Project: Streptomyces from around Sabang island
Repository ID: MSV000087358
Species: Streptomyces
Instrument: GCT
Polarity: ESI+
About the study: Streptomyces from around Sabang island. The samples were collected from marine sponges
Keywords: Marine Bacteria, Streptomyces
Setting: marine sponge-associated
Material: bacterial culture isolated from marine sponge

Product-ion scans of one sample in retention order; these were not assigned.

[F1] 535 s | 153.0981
strong (>30%): 107.0591 123.0879 135.0929
medium (5-30%): 109.0732 110.0518 110.0947 121.0708 122.0791 124.0892 136.0900

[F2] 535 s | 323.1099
strong (>30%): 113.0275 123.0777 126.0340 144.0464
medium (5-30%): 121.0583 122.0691 127.0340 146.0616 147.0934 291.1330

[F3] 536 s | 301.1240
strong (>30%): 130.0644 284.1044
medium (5-30%): 103.0517 115.0556 121.0643 131.0689 267.1103 283.1161 285.1155 299.1668

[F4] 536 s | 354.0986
strong (>30%): 121.0623
medium (5-30%): 103.0493 138.0870 337.1224
weak (<5%): 93.0647 128.0747 160.0698 272.0789 275.1263 298.1374

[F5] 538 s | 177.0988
strong (>30%): 121.0625
medium (5-30%): 91.0483 93.0650 103.0522
weak (<5%): 102.0418

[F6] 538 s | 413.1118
strong (>30%): 121.0619
medium (5-30%): 93.0594 103.0575 108.0666 109.0522 122.0589 130.0629 233.0799 261.1153 411.1566

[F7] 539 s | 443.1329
strong (>30%): 121.0631 264.0562 264.1288
medium (5-30%): 103.0500 120.0729 122.0594 123.0762 262.1131 263.1018 266.0857

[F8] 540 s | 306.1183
strong (>30%): 288.1122
medium (5-30%): 105.0666 108.0459 123.0786 126.0539 131.0665 273.1141 286.1246 287.1165 289.1077

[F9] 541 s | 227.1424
strong (>30%): 114.0842 115.0477 125.0697 136.1145 154.0653 181.0810
medium (5-30%): 86.0585 95.0850 128.0535 141.0635

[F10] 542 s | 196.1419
strong (>30%): 100.0728 121.0633 122.0694
medium (5-30%): 91.0483 95.0465 125.0643 136.0470 139.0889 151.0674 169.1306

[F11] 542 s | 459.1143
strong (>30%): 121.0634 280.0293 283.1099
medium (5-30%): 107.0442 122.0691 278.0766 279.0879 281.1212 282.0849 413.1059

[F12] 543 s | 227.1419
strong (>30%): 114.0900 115.0540 154.0647 182.0869
medium (5-30%): 100.1080 104.0499 113.0508 130.0628 147.0888 181.0871
